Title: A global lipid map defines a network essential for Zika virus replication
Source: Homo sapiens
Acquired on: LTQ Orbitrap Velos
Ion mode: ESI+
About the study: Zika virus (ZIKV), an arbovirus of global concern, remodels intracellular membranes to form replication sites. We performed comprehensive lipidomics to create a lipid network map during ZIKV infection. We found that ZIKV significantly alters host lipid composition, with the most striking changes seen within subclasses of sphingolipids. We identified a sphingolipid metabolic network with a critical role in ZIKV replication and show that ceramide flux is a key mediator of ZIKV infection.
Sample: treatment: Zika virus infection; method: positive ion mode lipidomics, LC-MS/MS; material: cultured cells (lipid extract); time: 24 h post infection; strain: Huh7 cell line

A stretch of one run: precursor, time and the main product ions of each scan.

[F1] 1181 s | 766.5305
184.0735;46
339.2895;6
341.3055;35
625.5189;100

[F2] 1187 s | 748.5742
184.0735;100
185.0771;25
186.0778;9

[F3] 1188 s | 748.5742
184.0284;100
185.0291;27
186.0336;11
364.2325;30
385.2586;12
492.2205;6
624.5021;21
730.5022;6

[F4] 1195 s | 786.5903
184.0734;100
185.0770;21
186.0778;7

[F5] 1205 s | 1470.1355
734.5755;68
735.5819;100
736.5488;55
748.5771;9
749.5819;15
750.5863;8
918.6420;6
1411.1030;6

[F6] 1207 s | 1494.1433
734.5294;93
748.5284;15
760.5388;100
774.5964;15
917.5514;6
943.6610;6
1435.0042;6

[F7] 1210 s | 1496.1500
734.6511;54
735.6381;83
736.6394;39
748.7456;7
749.6526;12
750.6444;8
760.6339;59
761.6556;100
762.6282;50
774.7058;7
775.6554;13
776.6423;8
918.7998;5
944.7798;6
1437.1957;9

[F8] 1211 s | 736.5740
184.0491;100
185.0253;33
186.0480;11

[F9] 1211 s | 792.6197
95.0853;8
100.0087;8
108.0394;5
149.9378;6
184.0735;100
199.9871;5
238.0023;6
262.2530;35
265.2543;7
354.1153;7
427.4147;7
441.8336;6
465.6699;6
607.0181;6
607.5573;17
651.5325;62
730.1132;6

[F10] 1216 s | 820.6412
651.5745;16
679.6381;15
761.5552;30
762.5659;100
782.5860;53
783.5402;24

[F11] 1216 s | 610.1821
149.0449;14
221.0845;29
239.0949;10
266.9993;8
281.0511;18
285.0096;20
299.0618;14
355.0701;100
400.9848;14
415.0367;11
418.9953;5

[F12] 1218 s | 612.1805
149.0449;32
221.0845;45
222.0847;13
223.0811;18
239.0947;15
266.9991;15
281.0510;22
283.0483;14
285.0095;32
286.0099;15
287.0068;22
299.0617;19
301.0584;13
355.0701;67
356.0708;45
357.0678;100
402.9827;23
417.0352;13

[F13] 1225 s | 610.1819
149.0448;14
221.0843;29
239.0947;10
266.9991;9
281.0508;18
285.0094;20
299.0616;15
355.0699;100
400.9847;13
415.0366;11
418.9956;5

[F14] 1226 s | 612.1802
149.0448;21
221.0841;32
222.0840;9
223.0809;13
239.0947;11
266.9998;9
281.0507;18
283.0479;15
285.0094;17
286.0096;9
287.0065;17
299.0615;12
301.0585;10
355.0697;67
356.0704;41
357.0676;100
402.9830;20
417.0350;13

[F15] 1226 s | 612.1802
281.0759;4
283.0252;4
355.0569;54
356.0732;37
357.0485;100
373.1519;5
579.0919;5
595.1151;6

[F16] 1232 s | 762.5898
184.0372;100
185.0225;27
186.0600;10

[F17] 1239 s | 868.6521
683.6302;10
783.6113;32
808.6368;12
809.7672;9
810.6313;100

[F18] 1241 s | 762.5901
184.0113;100
185.0086;24
185.9942;7

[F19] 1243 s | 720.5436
184.0731;12
266.2560;5
577.5189;7
578.5208;14
579.5255;100

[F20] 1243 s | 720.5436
577.6171;11
578.7352;29
579.5832;100

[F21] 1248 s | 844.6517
659.5966;15
703.5739;26
762.4880;37
786.5740;100

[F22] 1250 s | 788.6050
184.0435;100
185.0237;23
186.0282;6

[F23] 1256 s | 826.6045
95.0852;4
184.0731;28
185.0772;7
203.1791;7
341.3047;51
627.5336;100

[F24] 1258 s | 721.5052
184.1701;24
566.7775;4
578.6626;30
579.6752;28
580.6717;100
597.5137;4
663.8138;7
703.7875;7

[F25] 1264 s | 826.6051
184.0733;100
185.0771;20
186.0778;10
307.2635;4
330.2810;4
341.3047;33
603.5024;5
627.5331;77

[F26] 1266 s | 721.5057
184.0733;100
185.0775;31
186.0776;16
495.2244;4
580.5270;15

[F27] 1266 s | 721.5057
184.1303;46
185.0843;12
186.1464;10
479.4041;5
578.6320;23
579.5711;20
580.5648;100
596.5637;5
597.6989;7

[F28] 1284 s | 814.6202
184.0388;100
185.0425;20
629.5908;6
756.5756;6
771.5157;6

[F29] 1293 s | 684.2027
147.0660;9
149.0452;34
207.0328;9
221.0849;49
223.0640;8
225.0434;31
239.0954;16
266.9997;10
281.0515;20
285.0101;21
299.0623;15
341.0186;100
355.0708;68
359.0290;84
400.9855;17
418.9964;6
429.0896;34
475.0044;7

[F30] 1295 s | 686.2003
149.0449;55
221.0845;77
223.0804;25
225.0433;41
239.0952;25
281.0510;22
285.0096;22
341.0179;90
342.0182;51
343.0158;100
355.0702;65
356.0709;41
357.0680;69
359.0284;73
360.0289;44
361.0264;76
429.0883;27
431.0872;60

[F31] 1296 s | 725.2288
386.3097;7
412.3187;4
583.5692;5
600.5256;10
601.6472;32
627.6601;8
666.6230;10
681.5345;100
682.5159;41
706.8053;5
707.6937;5

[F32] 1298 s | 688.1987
149.0449;45
221.0845;50
223.0809;36
225.0438;29
341.0177;35
342.0183;35
343.0160;100
344.0164;42
345.0133;36
357.0680;76
358.0673;36
359.0607;31
360.0293;29
361.0266;98
362.0269;34
363.0241;40
431.0882;44
433.0854;33

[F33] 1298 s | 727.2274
335.2858;5
365.2613;13
391.2664;4
416.4398;6
499.3646;5
573.5391;6
602.5518;8
603.4839;14
658.7191;5
667.7472;10
668.5811;29
682.6029;10
683.5670;100
684.5284;14
691.3336;5
700.5532;6
708.6996;5
709.6008;23

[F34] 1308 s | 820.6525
95.0856;8
105.9227;6
124.9961;6
137.8725;6
146.9800;8
166.7958;6
184.0732;100
195.8894;6
219.9967;6
343.1939;13
346.3191;6
458.3736;6
546.7606;6
637.5726;34
679.5572;25
702.3344;6
795.0450;6
802.5473;6

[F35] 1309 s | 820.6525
183.9928;6
478.3693;6
635.6782;5
677.8379;8
678.6948;5
679.5770;100
760.6887;8
761.5925;50
762.6459;70
777.5106;28
820.6520;19

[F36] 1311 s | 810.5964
146.9819;83
184.0734;7
605.5505;41
627.5319;100
751.5243;83
810.5987;60

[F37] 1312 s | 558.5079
285.1923;53
313.2095;62
523.4512;100
540.5742;22
541.4077;84

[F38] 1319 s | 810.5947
146.9819;100
467.2534;5
605.5506;50
627.5319;80
751.5247;30
810.5986;14

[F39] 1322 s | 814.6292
184.0294;100
629.5928;7
754.5287;14

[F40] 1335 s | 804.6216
184.0733;100
185.0770;19
186.0778;4
605.5501;60

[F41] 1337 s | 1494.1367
605.5173;65
606.5518;100
607.4559;48
746.6428;32
747.5895;77
748.5845;32
1475.9204;5
1494.1157;8

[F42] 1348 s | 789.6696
183.9980;100
185.0089;18
506.3333;6
665.6786;4
745.5172;4
746.5031;8
771.7221;4

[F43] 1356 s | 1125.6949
93.9293;6
108.1496;6
142.0478;5
146.1436;5
217.0679;5
231.9907;6
246.7554;6
538.7809;7
639.4336;6
677.5719;7
787.3333;42
813.4833;9
843.3925;100
899.4565;89
955.5186;41
1011.5687;8
1114.0450;6
1125.6946;14

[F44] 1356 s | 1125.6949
821.8141;4
843.3683;4
899.5402;35
955.5432;100
956.6367;5
1011.6311;88
1067.7285;26
1090.1412;5

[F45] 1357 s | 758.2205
147.0657;15
149.0450;62
167.0554;9
207.0325;8
221.0846;51
225.0431;29
239.0950;17
281.0511;100
285.0096;12
299.0618;78
326.9660;10
341.0181;69
344.9766;17
355.0702;52
359.0285;56
415.0368;62
429.0888;21
475.0035;8

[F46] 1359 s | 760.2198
149.0450;69
184.0734;66
221.0845;54
281.0511;100
282.0517;35
283.0483;48
299.0618;77
301.0589;37
341.0181;45
343.0159;39
355.0701;47
357.0680;42
359.0287;43
361.0264;32
415.0367;47
416.0371;33
417.0352;62
431.0873;37

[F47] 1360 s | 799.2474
184.0859;100
657.5740;38
658.6088;26
739.6180;9
781.8354;18

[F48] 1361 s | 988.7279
646.6287;94
652.8267;18
664.5191;12
693.3415;13
821.6951;46
824.7056;19
826.6879;28
835.7245;12
844.8372;12
848.7293;23
872.4942;12
903.7814;17
906.6186;56
920.7498;15
928.4392;32
970.1193;17
970.7419;100
971.7321;26

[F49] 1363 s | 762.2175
149.0449;20
151.0411;8
184.0733;100
221.0845;10
223.0804;7
281.0512;17
282.0515;10
283.0483;18
299.0615;11
300.0622;8
301.0585;16
342.0178;8
343.0152;14
357.0678;10
361.0264;13
417.0352;13
419.0324;8
638.5836;18

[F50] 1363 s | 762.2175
184.1071;49
281.0027;63
282.0101;52
282.9926;86
284.1089;28
285.0759;23
430.1843;28
431.0312;56
432.1346;31
433.1509;49
504.1885;23
505.0742;100
506.0892;61
507.1306;92
577.5690;24
620.6074;32
621.5841;27
638.6017;96

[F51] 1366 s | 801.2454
184.0437;100
184.9753;16
659.6805;6
782.6914;24
783.7719;5

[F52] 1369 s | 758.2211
147.0656;18
149.0448;71
167.0552;9
184.0732;12
207.0325;10
221.0844;54
225.0429;31
239.0949;20
281.0510;100
285.0100;13
299.0617;81
326.9662;11
341.0179;71
344.9764;19
355.0701;50
359.0284;61
415.0366;57
429.0882;16

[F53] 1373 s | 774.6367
184.0048;100
633.5806;11

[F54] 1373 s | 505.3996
95.0853;100
109.1008;84
112.8389;55
134.8960;56
186.1074;64
230.8883;59
301.1644;67
305.7465;60
321.0454;60
343.9264;54
418.1583;61
460.9209;56

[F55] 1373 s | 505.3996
253.1407;4
393.3102;5
407.2186;10
445.4268;6
447.3327;23
461.4503;4
463.4926;4
469.5215;21
477.4084;7
486.3589;6
487.4337;100
488.5366;8
497.1870;10

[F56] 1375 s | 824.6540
183.9941;62
641.6841;5
683.5668;45
764.5917;15
765.5750;100

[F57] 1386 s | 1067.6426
787.3321;13
843.3931;69
899.4559;92
955.5182;100
1011.5809;21

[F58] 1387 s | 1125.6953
662.5778;6
809.7294;9
836.7859;6
837.6227;5
1011.7911;5
1052.6614;4
1067.7177;100
1077.1908;5

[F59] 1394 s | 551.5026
123.1096;7
125.0572;3
137.0700;7
151.1443;5
165.1310;2
211.2060;3
221.1610;7
239.1738;56
267.2309;3
533.5640;3
551.4988;100

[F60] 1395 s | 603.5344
135.0424;8
149.0864;8
151.1536;5
165.0664;4
247.1912;24
265.1965;91
321.2459;21
339.2447;30
529.4929;25
547.6008;5
585.5462;5
603.5286;100

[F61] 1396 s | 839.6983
184.0594;100
656.7065;6
779.7038;16
780.6320;46
821.7466;26

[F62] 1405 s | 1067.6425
899.4559;20
955.5178;100
1011.5802;13

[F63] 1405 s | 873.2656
120.9661;35
145.9988;4
146.9819;17
164.0084;58
184.0734;9
423.3840;11
463.2215;7
689.5834;5
709.6144;18
710.6147;11
731.5943;100
732.5983;53
813.5726;11
814.5812;5
829.5733;14
830.5723;6

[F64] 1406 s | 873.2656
731.6273;100
732.6361;58
749.6548;6
813.6069;51
814.6989;28
829.6167;96
830.6026;67

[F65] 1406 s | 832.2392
147.0658;5
149.0451;17
221.0847;35
225.0432;10
239.0951;11
281.0513;33
285.0098;7
299.0620;25
341.0185;15
355.0704;100
359.0287;13
400.9854;6
415.0371;24
429.0892;12

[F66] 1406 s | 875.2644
184.0397;52
550.3400;12
564.4288;9
673.5577;8
691.6850;11
731.7309;14
732.5840;14
733.6320;76
734.6233;11
751.6639;6
806.8593;6
814.9825;8
815.6591;76
816.6683;83
830.6174;15
831.6626;100
832.7087;19
845.6264;16

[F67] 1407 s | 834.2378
149.0450;49
221.0847;59
225.0435;22
239.0951;22
281.0513;45
282.0516;15
283.0486;18
285.0098;19
299.0618;40
300.0626;14
301.0593;13
341.0182;21
355.0705;100
356.0711;44
357.0682;63
359.0290;19
415.0374;18
417.0344;19

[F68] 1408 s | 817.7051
184.0654;100
185.0559;28
186.0481;9
799.7557;12

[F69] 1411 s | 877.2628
184.1190;7
735.8086;45
736.6905;100
816.5693;9
817.7499;39
818.6965;11
859.7403;7

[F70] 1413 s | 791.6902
184.0050;100
185.0013;23
186.0079;7
666.6286;19
667.6177;28
773.6714;9

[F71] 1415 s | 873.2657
309.2495;8
587.4154;8
688.8463;11
689.5500;14
690.7750;13
731.6542;59
732.6582;22
749.7318;7
796.5295;9
812.7405;66
813.5872;100
814.5968;86
829.5640;53
830.6499;28
838.3936;7
854.7910;7
855.8174;20
863.5214;7

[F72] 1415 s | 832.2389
147.0658;7
149.0449;29
184.0733;56
185.0767;7
221.0843;44
225.0431;18
239.0947;16
266.9987;8
281.0510;42
285.0095;19
299.0617;33
341.0180;23
344.9760;6
355.0701;100
359.0285;19
400.9852;10
415.0364;23
429.0887;6

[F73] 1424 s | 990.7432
648.5732;8
666.6843;5
823.7302;100
826.7476;8
850.6779;4
905.7806;12
908.0225;6
908.7228;37
930.6680;6
932.7453;8
972.8059;28
973.7746;6

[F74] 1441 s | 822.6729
184.0207;100
